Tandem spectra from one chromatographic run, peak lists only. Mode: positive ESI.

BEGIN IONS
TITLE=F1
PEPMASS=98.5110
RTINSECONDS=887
86.005 17
87.004 64
88.003 15
95.010 9
95.028 9
96.008 100
96.068 9
97.009 30
END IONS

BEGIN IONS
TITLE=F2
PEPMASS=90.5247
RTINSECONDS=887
74.933 6
77.997 18
79.018 13
87.003 100
88.006 4
88.022 27
END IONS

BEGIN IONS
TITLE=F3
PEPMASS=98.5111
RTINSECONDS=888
87.003 100
88.003 18
88.998 8
90.007 9
90.946 5
95.020 12
96.008 73
97.008 33
END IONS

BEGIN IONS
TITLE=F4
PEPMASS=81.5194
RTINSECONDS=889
74.972 8
78.977 15
79.016 100
79.906 5
END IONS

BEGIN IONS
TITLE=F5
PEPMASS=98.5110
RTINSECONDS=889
77.999 13
82.995 6
86.008 12
86.919 12
87.002 100
87.066 8
88.010 14
90.008 9
90.945 15
95.009 10
96.008 65
96.993 9
97.010 16
END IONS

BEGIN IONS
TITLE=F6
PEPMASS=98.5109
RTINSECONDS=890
77.998 4
86.007 7
87.003 100
88.001 7
96.008 39
END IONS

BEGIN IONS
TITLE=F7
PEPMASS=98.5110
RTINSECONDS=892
77.998 17
86.006 5
87.002 65
96.008 100
97.009 15
END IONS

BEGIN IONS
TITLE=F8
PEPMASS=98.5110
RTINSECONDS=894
77.997 24
86.004 13
87.002 100
90.946 11
95.011 7
96.009 85
97.008 14
END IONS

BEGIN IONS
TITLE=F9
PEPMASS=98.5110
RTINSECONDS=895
77.997 7
86.005 7
87.003 100
90.948 7
96.009 80
97.010 6
END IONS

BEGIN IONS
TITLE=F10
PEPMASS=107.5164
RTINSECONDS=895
82.982 6
84.014 16
86.006 25
88.949 8
92.962 9
93.019 100
93.968 7
95.011 34
96.005 8
99.949 7
102.025 7
105.015 19
END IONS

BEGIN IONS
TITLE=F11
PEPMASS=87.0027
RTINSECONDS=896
75.011 21
76.000 29
77.000 36
84.014 100
87.000 28
END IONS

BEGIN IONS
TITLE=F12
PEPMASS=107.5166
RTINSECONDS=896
75.008 16
77.000 6
79.999 7
82.976 9
84.017 18
86.005 57
93.019 100
95.011 24
96.008 8
END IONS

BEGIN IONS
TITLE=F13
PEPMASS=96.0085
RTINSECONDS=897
77.999 9
86.008 7
87.003 100
88.953 4
90.945 15
96.008 38
END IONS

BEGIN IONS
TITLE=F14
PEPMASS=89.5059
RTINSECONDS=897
77.999 13
86.005 9
87.003 100
END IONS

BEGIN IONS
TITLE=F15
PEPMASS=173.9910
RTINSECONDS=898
84.958 40
90.902 51
90.946 75
98.970 23
99.004 15
100.944 25
100.993 26
104.070 12
113.964 16
114.967 15
122.019 22
126.970 11
129.996 18
130.968 32
131.002 65
131.931 34
131.952 16
132.956 47
132.975 12
136.956 12
142.953 21
143.976 14
148.942 11
149.012 41
149.942 57
149.960 67
150.016 48
150.970 100
151.974 12
153.960 16
155.975 59
159.966 18
165.978 11
167.024 26
167.973 42
171.015 14
END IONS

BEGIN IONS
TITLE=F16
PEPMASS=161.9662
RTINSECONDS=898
74.951 7
84.955 18
93.045 12
97.969 52
111.041 10
112.949 8
113.960 15
115.968 29
115.978 29
116.977 15
117.958 9
118.945 22
119.019 9
119.975 7
124.964 9
125.954 11
125.970 10
128.935 18
130.966 14
131.972 18
132.974 15
134.014 7
135.943 7
136.954 45
139.869 9
141.959 78
143.978 7
143.994 9
145.978 10
146.019 19
147.946 11
147.968 11
149.978 11
150.014 12
155.976 20
159.970 100
END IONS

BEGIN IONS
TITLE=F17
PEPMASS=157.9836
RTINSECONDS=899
86.951 6
89.939 5
89.965 5
90.946 41
97.105 5
97.938 5
97.966 28
98.988 7
100.943 26
105.933 5
109.967 5
111.983 18
112.026 7
113.962 21
114.970 10
116.973 11
116.983 13
117.935 9
118.941 9
119.939 6
124.024 6
124.978 5
128.952 19
129.882 5
129.974 6
129.998 5
131.974 12
132.958 100
133.961 12
135.945 8
136.952 5
142.977 5
150.969 90
151.974 11
153.005 8
153.961 11
END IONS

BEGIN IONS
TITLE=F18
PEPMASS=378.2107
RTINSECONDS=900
113.973 8
128.987 4
134.992 5
146.958 4
153.000 4
153.988 7
162.016 4
165.000 6
165.032 4
166.010 4
173.993 4
175.854 4
179.016 4
179.985 5
180.890 4
193.132 4
198.957 5
226.890 4
234.033 4
281.937 5
296.943 4
297.159 5
331.227 4
334.159 7
335.167 27
336.161 5
336.178 6
337.182 27
339.375 5
344.996 4
354.204 8
355.194 100
356.198 15
357.192 7
358.842 4
364.328 4
END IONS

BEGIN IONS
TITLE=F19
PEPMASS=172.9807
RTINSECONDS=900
81.064 13
84.959 26
88.012 20
90.903 41
90.946 98
92.898 17
97.952 15
107.949 23
108.957 27
109.098 13
111.984 17
113.961 19
116.973 28
124.941 14
128.949 14
129.994 24
130.060 25
131.929 35
131.950 27
132.005 20
132.959 96
133.928 22
142.953 24
144.960 19
148.977 39
148.999 13
149.939 40
149.961 69
150.094 13
150.969 48
153.015 23
153.957 19
155.976 100
157.989 16
159.958 18
167.973 67
END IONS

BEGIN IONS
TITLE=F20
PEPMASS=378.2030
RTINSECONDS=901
114.969 8
134.990 11
138.979 8
141.000 7
146.988 7
153.965 7
188.018 9
194.037 7
213.036 8
226.881 6
237.880 6
242.076 6
267.917 8
286.050 7
291.906 10
292.836 6
301.055 7
305.950 6
331.357 6
332.167 10
333.179 7
334.162 15
335.166 43
336.169 14
337.187 15
338.178 11
341.935 7
346.754 6
348.016 7
353.195 10
354.196 6
354.686 6
355.195 100
356.148 6
356.200 9
375.213 6
END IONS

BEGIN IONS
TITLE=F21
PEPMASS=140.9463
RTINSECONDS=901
77.039 10
90.950 6
95.974 9
97.968 100
98.973 17
100.931 5
100.947 16
100.968 6
108.948 11
111.936 7
111.967 7
113.965 36
114.961 9
115.963 6
115.979 8
116.971 16
117.949 12
118.015 6
118.949 10
120.013 8
120.029 17
120.968 6
121.041 9
121.999 8
124.963 5
126.972 7
130.968 7
131.948 12
131.976 52
132.955 11
133.952 7
134.993 8
136.045 7
136.949 15
137.952 8
139.003 5
END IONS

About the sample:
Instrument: maXis
Sample: run type: blank
Project: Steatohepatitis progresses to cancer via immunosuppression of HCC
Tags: HCC, NAFLD, NASH
